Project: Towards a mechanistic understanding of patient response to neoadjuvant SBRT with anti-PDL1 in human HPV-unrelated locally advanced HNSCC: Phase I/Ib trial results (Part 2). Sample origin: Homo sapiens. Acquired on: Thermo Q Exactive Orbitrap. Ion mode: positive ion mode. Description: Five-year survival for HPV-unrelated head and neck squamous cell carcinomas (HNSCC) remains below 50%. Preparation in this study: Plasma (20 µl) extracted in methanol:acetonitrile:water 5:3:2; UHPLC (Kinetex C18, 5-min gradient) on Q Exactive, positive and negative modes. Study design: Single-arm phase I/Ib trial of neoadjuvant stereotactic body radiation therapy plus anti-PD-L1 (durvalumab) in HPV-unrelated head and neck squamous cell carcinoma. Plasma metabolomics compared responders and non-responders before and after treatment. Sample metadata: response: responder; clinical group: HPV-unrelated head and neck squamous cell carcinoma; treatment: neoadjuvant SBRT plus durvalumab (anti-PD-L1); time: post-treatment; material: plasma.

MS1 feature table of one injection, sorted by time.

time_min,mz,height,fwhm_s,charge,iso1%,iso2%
0.71,124.087,1.1e5,3,-,-,-
0.71,140.903,1.0e5,2,-,-,-
0.71,418.998,7.4e4,2,-,-,-
0.71,383.964,4.0e5,6,-,-,-
0.71,339.037,2.0e5,6,-,-,-
0.71,472.993,1.7e5,4,-,-,-
0.71,368.999,1.6e5,3,-,-,-
0.71,419.941,1.5e5,3,-,-,-
0.71,124.036,1.4e5,3,-,-,-
0.71,123.040,1.3e5,6,-,-,-
0.71,451.012,1.0e5,2,-,-,-
0.72,676.053,2.2e5,4,-,-,-
0.72,698.036,1.5e5,3,-,-,-
0.72,210.127,1.2e5,11,-,-,-
0.72,239.149,1.2e5,3,-,-,-
0.72,154.123,6.0e4,1,-,-,-
0.72,117.102,3.5e5,1,-,-,-
0.72,682.063,3.1e5,6,-,-,-
0.72,133.069,2.4e5,6,-,-,-
0.72,974.153,1.4e5,3,-,-,-
0.73,146.044,2.4e5,2,-,-,-
0.73,915.233,2.1e5,2,1,39,-
0.73,217.979,1.8e5,7,-,-,-
0.73,405.964,1.5e5,6,-,-,-
0.73,363.997,1.2e5,7,-,-,-
0.73,75.080,8.0e4,6,-,-,-
0.73,293.240,7.4e4,1,-,-,-
0.73,201.984,7.0e4,2,-,-,-
0.73,140.011,2.3e5,7,-,-,-
0.73,386.972,1.6e5,7,-,-,-
0.73,624.145,1.0e5,2,-,-,-
0.73,968.145,8.4e4,6,-,-,-
0.73,103.058,7.7e4,3,-,-,-
0.74,108.023,1.8e5,3,-,-,-
0.74,169.122,5.7e4,3,-,-,-
0.74,73.398,5.1e4,5,-,-,-
0.75,104.053,1.0e5,2,-,-,-
0.75,199.180,6.7e4,5,-,-,-
0.75,372.994,2.3e5,7,-,-,-
0.75,211.069,6.6e4,5,-,-,-
0.75,758.058,6.3e4,3,-,-,-
0.75,109.101,5.1e4,5,-,-,-
0.76,90.507,3.1e5,2,-,-,-
0.76,111.039,3.0e5,8,-,-,-
0.76,379.991,2.2e5,6,-,-,-
0.76,236.957,2.0e5,33,-,-,-
0.76,156.984,1.5e5,4,-,-,-
0.76,318.060,1.4e5,7,-,-,-
0.76,369.041,1.4e5,11,-,-,-
0.76,155.003,1.3e5,8,-,-,-
0.76,238.952,1.1e5,5,-,-,-
0.76,417.962,1.1e5,5,-,-,-
0.76,213.147,1.1e5,5,-,-,-
0.76,696.059,1.1e5,6,-,-,-
0.76,198.010,6.7e4,4,-,-,-
0.76,165.956,6.2e4,6,-,-,-
0.76,81.045,5.6e4,3,-,-,-
0.76,200.906,5.6e4,2,-,-,-
0.76,214.032,5.3e4,2,-,-,-
0.76,118.050,4.0e4,3,-,-,-
0.76,664.088,3.8e5,8,-,-,-
0.76,94.045,3.1e5,4,-,-,-
0.76,215.983,2.7e5,8,-,-,-
0.76,385.991,2.6e5,16,-,-,-
0.76,386.990,2.4e5,6,-,-,-
0.76,210.009,2.4e5,11,-,-,-
0.76,186.539,2.2e5,8,-,-,-
0.76,124.956,2.0e5,5,-,-,-
0.76,139.018,1.7e5,4,-,-,-
0.76,661.086,1.6e5,8,-,-,-
0.76,933.199,1.5e5,6,-,-,-
0.76,301.141,1.2e5,4,-,-,-
0.76,419.958,1.1e5,5,-,-,-
0.76,648.101,1.1e5,8,-,-,-
0.76,388.020,7.9e4,5,-,-,-
0.76,208.039,7.0e4,3,-,-,-
0.76,219.043,6.8e4,3,-,-,-
0.76,610.148,6.3e4,5,-,-,-
0.76,171.959,4.0e4,2,-,-,-
0.77,384.994,3.7e5,7,-,-,-
0.77,86.060,3.6e5,2,-,-,-
0.77,952.172,3.4e5,7,1,43,-
0.77,899.260,2.5e5,4,-,-,-
0.77,634.104,1.6e5,6,-,-,-
0.77,299.104,1.6e5,6,-,-,-
0.77,85.078,6.7e4,4,-,-,-
0.77,162.065,6.0e4,2,-,-,-
0.77,928.194,5.9e4,5,-,-,-
0.77,877.279,4.2e5,7,1,36,-
0.77,114.055,3.5e5,4,-,-,-
0.77,146.044,2.9e5,5,-,-,-
0.77,663.090,2.8e5,6,-,-,-
0.77,99.092,1.8e5,6,-,-,-
0.77,392.982,1.6e5,7,-,-,-
0.77,956.176,1.5e5,5,-,-,-
0.77,647.102,1.4e5,7,-,-,-
0.77,192.050,1.4e5,9,-,-,-
0.77,123.532,1.1e5,4,-,-,-
0.77,901.236,1.1e5,4,-,-,-
0.77,955.181,8.7e4,6,-,-,-
0.77,101.047,8.0e4,6,-,-,-
0.77,73.398,7.1e4,4,-,-,-
0.77,75.044,6.6e4,9,-,-,-
0.77,89.079,5.0e4,4,-,-,-
0.78,443.986,2.3e5,16,-,-,-
0.78,280.162,2.1e5,64,-,-,-
0.78,97.076,1.9e5,5,-,-,-
0.78,353.009,1.7e5,18,-,-,-
0.78,665.087,1.7e5,4,-,-,-
0.78,164.136,1.2e5,5,-,-,-
0.78,120.025,1.2e5,5,-,-,-
0.78,736.077,8.1e4,8,-,-,-
0.78,631.128,8.1e4,3,-,-,-
0.78,158.037,7.5e4,5,-,-,-
0.78,214.988,7.4e4,4,-,-,-
0.78,87.044,5.8e4,3,-,-,-
0.78,176.055,5.4e4,3,-,-,-
0.78,352.016,1.5e5,15,-,-,-
0.78,676.075,1.4e5,7,-,-,-
0.78,115.086,1.2e5,13,-,-,-
0.78,133.993,5.5e4,4,-,-,-
0.79,165.055,1.7e5,2,-,-,-
0.79,387.970,1.3e5,4,-,-,-
0.79,196.029,5.1e4,5,-,-,-
0.79,90.507,3.3e5,2,-,-,-
0.79,86.060,3.1e5,6,-,-,-
0.79,123.055,1.4e5,3,-,-,-
0.79,324.001,9.0e4,4,-,-,-
0.79,169.006,6.5e4,5,-,-,-
0.79,163.039,6.2e4,3,-,-,-
0.79,148.043,5.8e4,1,-,-,-
0.80,609.146,2.4e5,5,-,-,-
0.80,168.982,1.9e5,13,-,-,-
0.80,176.010,1.4e5,9,-,-,-
0.80,89.071,1.2e5,5,-,-,-
0.80,171.006,9.6e4,6,-,-,-
0.80,135.003,9.1e4,3,-,-,-
0.80,255.232,6.7e4,4,-,-,-
0.80,700.020,6.0e4,11,-,-,-
0.80,635.107,5.3e4,6,-,-,-
0.80,101.096,5.0e4,13,-,-,-
0.80,103.019,4.7e4,5,-,-,-
0.80,219.976,4.3e4,2,-,-,-
0.80,117.102,3.9e5,4,-,-,-
0.80,132.531,2.9e5,2,-,-,-
0.80,931.194,2.7e5,5,1,30,-
0.80,108.023,2.7e5,5,-,-,-
0.80,934.198,2.5e5,6,1,48,-
0.80,75.063,2.1e5,8,-,-,-
0.80,113.071,1.9e5,52,-,-,-
0.80,122.547,1.5e5,2,-,-,-
0.80,106.086,1.5e5,2,-,-,-
0.80,644.108,1.4e5,11,-,-,-
0.80,112.520,1.2e5,7,-,-,-
0.80,636.104,1.2e5,14,1,38,-
0.80,120.025,1.2e5,6,-,-,-
0.80,205.086,1.2e5,59,-,-,-
0.80,72.044,8.1e4,11,-,-,-
0.80,649.099,7.6e4,5,-,-,-
0.80,365.995,7.0e4,2,-,-,-
0.80,90.091,6.4e4,4,-,-,-
0.80,234.133,5.1e4,9,-,-,-
0.80,420.047,4.8e4,2,-,-,-
0.80,113.518,4.1e4,3,-,-,-
0.80,110.522,4.1e4,3,-,-,-
0.81,134.039,1.7e5,8,-,-,-
0.81,451.167,6.3e4,2,-,-,-
0.81,97.040,4.7e4,2,-,-,-
0.81,113.107,3.5e4,3,-,-,-
0.82,355.011,2.6e5,17,-,-,-
0.82,130.988,1.5e5,7,-,-,-
0.82,98.096,6.1e4,7,-,-,-
0.82,196.091,5.3e4,54,-,-,-
0.82,145.990,3.7e4,4,-,-,-
0.83,629.104,1.6e5,15,-,-,-
0.83,129.980,9.7e4,9,-,-,-
0.83,127.979,7.7e4,9,-,-,-
0.83,140.082,5.7e4,4,-,-,-
0.83,124.038,5.2e4,3,-,-,-
0.83,106.520,2.0e5,8,-,-,-
0.83,107.518,8.9e4,8,-,-,-
0.83,174.012,6.6e4,23,-,-,-
0.83,100.039,4.7e4,4,-,-,-
0.83,127.964,4.4e4,7,-,-,-
0.84,132.983,7.7e4,8,-,-,-
0.84,73.398,3.5e4,2,-,-,-
0.85,447.992,7.9e4,10,-,-,-
0.85,159.084,5.3e4,37,-,-,-
0.85,134.117,1.1e5,7,-,-,-
0.85,96.515,9.1e4,11,-,-,-
0.85,172.004,8.0e4,10,-,-,-
0.85,107.019,7.2e4,8,-,-,-
0.86,131.985,7.5e4,8,-,-,-
0.86,227.200,3.9e4,2,-,-,-
0.86,185.153,3.7e4,4,-,-,-
0.86,146.027,3.2e5,3,-,-,-
0.86,163.075,5.4e4,7,-,-,-
0.86,100.087,4.6e4,2,-,-,-
0.86,354.284,4.2e4,6,-,-,-
0.86,392.983,3.6e4,2,-,-,-
